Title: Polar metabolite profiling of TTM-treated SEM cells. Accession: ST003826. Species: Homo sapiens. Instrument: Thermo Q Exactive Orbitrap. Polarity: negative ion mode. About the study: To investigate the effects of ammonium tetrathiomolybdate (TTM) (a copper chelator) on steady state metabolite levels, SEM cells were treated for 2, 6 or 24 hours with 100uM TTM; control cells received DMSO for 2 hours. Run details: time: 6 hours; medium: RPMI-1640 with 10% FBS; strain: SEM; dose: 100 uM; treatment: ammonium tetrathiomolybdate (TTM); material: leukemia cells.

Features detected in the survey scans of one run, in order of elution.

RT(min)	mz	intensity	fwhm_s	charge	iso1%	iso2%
8.61	373.099	5.4e5	23	-	-	-
8.61	168.001	4.6e5	16	-	-	-
8.61	348.093	4.3e5	8	-	-	-
8.61	363.056	3.8e5	7	-	-	-
8.63	364.057	3.6e6	29	-	-	-
8.63	367.068	3.0e6	24	-	-	-
8.63	252.033	1.9e6	24	-	-	-
8.63	234.061	1.8e6	16	-	-	-
8.63	325.023	1.7e6	15	-	-	-
8.63	155.000	1.1e6	39	-	-	-
8.63	256.095	1.1e6	8	-	-	-
8.63	397.079	9.3e5	28	-	-	-
8.63	292.072	7.8e5	10	-	-	-
8.63	765.029	6.0e5	14	-	-	-
8.63	367.099	5.7e5	24	-	-	-
8.63	242.079	5.7e5	10	-	-	-
8.63	321.092	4.9e5	10	-	-	-
8.63	353.018	4.0e5	11	-	-	-
8.63	77.267	3.4e5	7	-	-	-
8.65	165.030	3.6e6	8	-	-	-
8.65	422.143	2.3e6	10	-	-	-
8.65	165.051	2.1e6	13	-	-	-
8.65	318.096	1.8e6	16	-	-	-
8.65	165.098	1.2e6	15	-	-	-
8.65	164.984	1.1e6	13	-	-	-
8.65	139.984	1.1e6	17	-	-	-
8.65	293.068	8.9e5	18	-	-	-
8.65	703.099	7.4e5	20	-	-	-
8.65	392.132	6.7e5	10	-	-	-
8.65	197.022	6.6e5	13	-	-	-
8.65	284.041	5.4e5	10	-	-	-
8.65	181.991	4.7e5	10	-	-	-
8.65	406.099	4.6e5	20	-	-	-
8.65	222.999	4.1e5	8	-	-	-
8.66	451.021	1.7e6	13	-	-	-
8.66	420.127	5.3e5	9	-	-	-
8.68	355.033	3.3e6	11	-	-	-
8.68	171.006	2.6e6	14	-	-	-
8.68	185.009	1.4e6	16	-	-	-
8.68	249.025	1.2e6	6	-	-	-
8.68	330.075	1.1e6	17	-	-	-
8.68	743.046	9.0e5	15	-	-	-
8.68	123.009	6.9e5	22	-	-	-
8.68	98.025	6.8e5	13	-	-	-
8.68	421.062	6.3e5	22	-	-	-
8.68	194.038	5.4e5	22	-	-	-
8.68	84.770	5.4e5	13	-	-	-
8.68	367.058	5.0e5	17	-	-	-
8.68	260.992	4.7e5	17	-	-	-
8.70	309.082	2.1e6	16	-	-	-
8.70	187.022	1.3e6	17	-	-	-
8.70	333.067	1.2e6	58	-	-	-
8.70	403.109	6.2e5	16	-	-	-
8.70	369.044	4.7e5	16	-	-	-
8.70	275.088	4.6e5	11	-	-	-
8.72	165.049	2.8e6	16	-	-	-
8.72	327.029	1.3e6	22	-	-	-
8.72	253.056	1.2e6	24	-	-	-
8.72	351.054	1.1e6	21	-	-	-
8.72	172.025	9.0e5	20	-	-	-
8.72	298.039	6.0e5	16	-	-	-
8.72	183.006	5.2e5	7	-	-	-
8.74	344.036	6.8e5	20	-	-	-
8.74	101.060	5.8e5	22	-	-	-
8.74	356.036	4.9e5	8	-	-	-
8.76	218.924	9.0e5	17	-	-	-
8.76	191.036	8.0e5	32	-	-	-
8.76	128.010	4.4e5	7	-	-	-
8.78	272.088	2.2e6	70	-	-	-
8.78	168.012	1.6e6	12	-	-	-
8.78	88.040	1.6e6	14	-	-	-
8.78	220.082	9.9e5	25	-	-	-
8.78	267.072	9.5e5	23	-	-	-
8.78	108.045	8.5e5	15	-	-	-
8.78	431.103	7.7e5	12	-	-	-
8.78	366.072	6.9e5	20	-	-	-
8.78	135.039	4.5e5	7	-	-	-
8.78	725.080	3.6e5	8	-	-	-
8.78	118.004	3.0e5	8	-	-	-
8.80	411.094	1.9e6	29	-	-	-
8.80	221.030	1.8e6	15	-	-	-
8.80	239.019	5.5e5	16	-	-	-
8.80	436.077	5.4e5	29	-	-	-
8.80	255.992	4.5e5	10	-	-	-
8.80	157.087	3.1e5	16	-	-	-
8.80	453.104	2.7e5	12	-	-	-
8.82	192.051	1.2e6	12	-	-	-
8.82	395.063	6.8e5	15	-	-	-
8.82	293.068	5.5e5	9	-	-	-
8.82	296.041	5.5e5	18	-	-	-
8.82	92.047	3.2e5	14	-	-	-
8.84	163.061	4.9e5	13	-	-	-
8.84	322.086	4.1e5	18	-	-	-
8.84	343.066	3.0e5	17	-	-	-
8.84	328.067	2.8e5	15	-	-	-
8.86	390.104	2.9e5	10	-	-	-
8.88	171.041	7.5e5	16	-	-	-
8.88	373.024	3.9e5	12	-	-	-
8.88	138.986	3.5e5	9	-	-	-
8.88	222.999	3.1e5	10	-	-	-
8.88	828.150	3.0e5	8	-	-	-
8.88	143.071	2.8e5	17	-	-	-
8.88	215.032	2.5e5	6	-	-	-
8.89	332.075	2.9e6	70	-	-	-
8.89	291.035	2.3e6	30	1	15	-
8.89	368.088	4.5e5	35	-	-	-
8.89	438.077	3.5e5	21	-	-	-
8.89	322.980	2.3e5	16	-	-	-
8.91	143.035	7.1e5	59	-	-	-
8.91	290.087	3.2e5	6	-	-	-
8.91	142.051	2.6e5	13	-	-	-
8.93	346.055	2.0e6	14	-	-	-
8.93	369.084	1.5e6	31	-	-	-
8.93	197.808	9.7e5	8	-	-	-
8.93	195.811	8.4e5	6	-	-	-
8.93	199.805	5.9e5	12	-	-	-
8.93	698.081	3.5e5	8	-	-	-
8.93	134.865	3.5e5	21	-	-	-
8.93	294.082	3.4e5	10	-	-	-
8.95	662.102	3.3e6	15	1	24	-
8.95	540.052	1.8e6	14	1	21	-
8.95	269.014	1.1e6	37	-	-	-
8.95	363.093	8.0e5	36	-	-	-
8.95	134.894	5.2e5	21	-	-	-
8.95	383.083	5.0e5	15	-	-	-
8.95	251.077	4.4e5	20	-	-	-
8.97	391.079	9.7e5	13	-	-	-
8.97	283.067	7.4e5	17	-	-	-
8.97	263.088	4.3e5	32	-	-	-
8.97	268.017	4.0e5	35	-	-	-
8.97	383.094	3.3e5	7	-	-	-
8.97	82.030	2.9e5	12	-	-	-
8.97	163.113	2.8e5	21	-	-	-
8.97	438.092	2.3e5	8	-	-	-
8.99	111.020	4.6e5	23	-	-	-
8.99	96.009	2.1e5	7	-	-	-
9.01	496.033	5.3e5	15	-	-	-
9.01	364.043	3.6e5	10	-	-	-
9.01	787.119	2.9e5	12	-	-	-
9.01	485.077	2.9e5	12	-	-	-
9.03	118.051	2.8e6	15	-	-	-
9.03	342.061	7.9e5	9	-	-	-
9.03	121.040	2.7e5	24	-	-	-
9.03	426.953	2.3e5	6	-	-	-
9.05	419.063	2.6e6	21	-	-	-
9.05	466.088	1.9e6	18	-	-	-
9.05	456.086	1.9e6	16	1	15	-
9.05	173.045	1.8e6	27	-	-	-
9.05	418.067	9.5e5	15	-	-	-
9.05	300.072	8.6e5	20	-	-	-
9.05	523.110	4.9e5	21	-	-	-
9.05	382.088	4.2e5	22	-	-	-
9.05	109.040	4.1e5	21	-	-	-
9.05	483.115	3.9e5	12	-	-	-
9.05	493.063	3.7e5	13	-	-	-
9.05	240.014	3.4e5	12	-	-	-
9.07	127.051	2.0e6	14	-	-	-
9.07	165.019	2.0e6	24	-	-	-
9.07	121.029	1.6e6	67	-	-	-
9.07	271.003	7.7e5	10	-	-	-
9.07	312.036	5.0e5	21	-	-	-
9.07	279.071	4.4e5	28	-	-	-
9.07	151.040	3.3e5	28	-	-	-
9.07	333.076	3.1e5	14	-	-	-
9.07	155.046	2.9e5	21	-	-	-
9.07	427.089	2.9e5	17	-	-	-
9.07	423.114	2.8e5	18	-	-	-
9.09	257.981	1.9e6	5	-	-	-
9.09	435.058	4.9e5	29	-	-	-
9.09	199.170	4.3e5	170	-	-	-
9.09	352.087	4.2e5	10	-	-	-
9.09	345.082	4.0e5	16	-	-	-
9.09	247.093	3.8e5	18	-	-	-
9.09	253.035	3.5e5	21	-	-	-
9.09	279.059	3.4e5	15	-	-	-
9.09	478.067	3.3e5	22	-	-	-
9.09	392.083	2.7e5	12	-	-	-
9.09	154.051	2.6e5	13	-	-	-
9.09	388.088	2.4e5	13	-	-	-
9.11	381.084	2.4e6	30	-	-	-
9.11	297.882	6.5e5	22	-	-	-
9.11	236.020	4.5e5	45	-	-	-
9.11	209.009	3.4e5	9	-	-	-
9.11	433.061	2.2e5	10	-	-	-
9.13	168.030	1.7e6	32	-	-	-
9.13	129.055	6.0e5	58	-	-	-
9.13	352.068	4.7e5	12	-	-	-
9.13	420.067	4.6e5	21	-	-	-
9.13	178.035	4.2e5	14	-	-	-
9.13	224.056	4.1e5	35	-	-	-
9.13	354.104	3.9e5	27	-	-	-
9.13	420.082	2.6e5	21	-	-	-
9.14	325.058	2.2e6	18	-	-	-
9.14	496.098	3.7e5	9	-	-	-
9.14	377.053	2.7e5	10	-	-	-
9.14	312.072	2.2e5	7	-	-	-
9.16	266.087	1.6e6	55	-	-	-
9.16	497.094	1.5e6	14	-	-	-
9.16	152.035	1.4e6	20	-	-	-
9.16	186.004	8.0e5	18	-	-	-
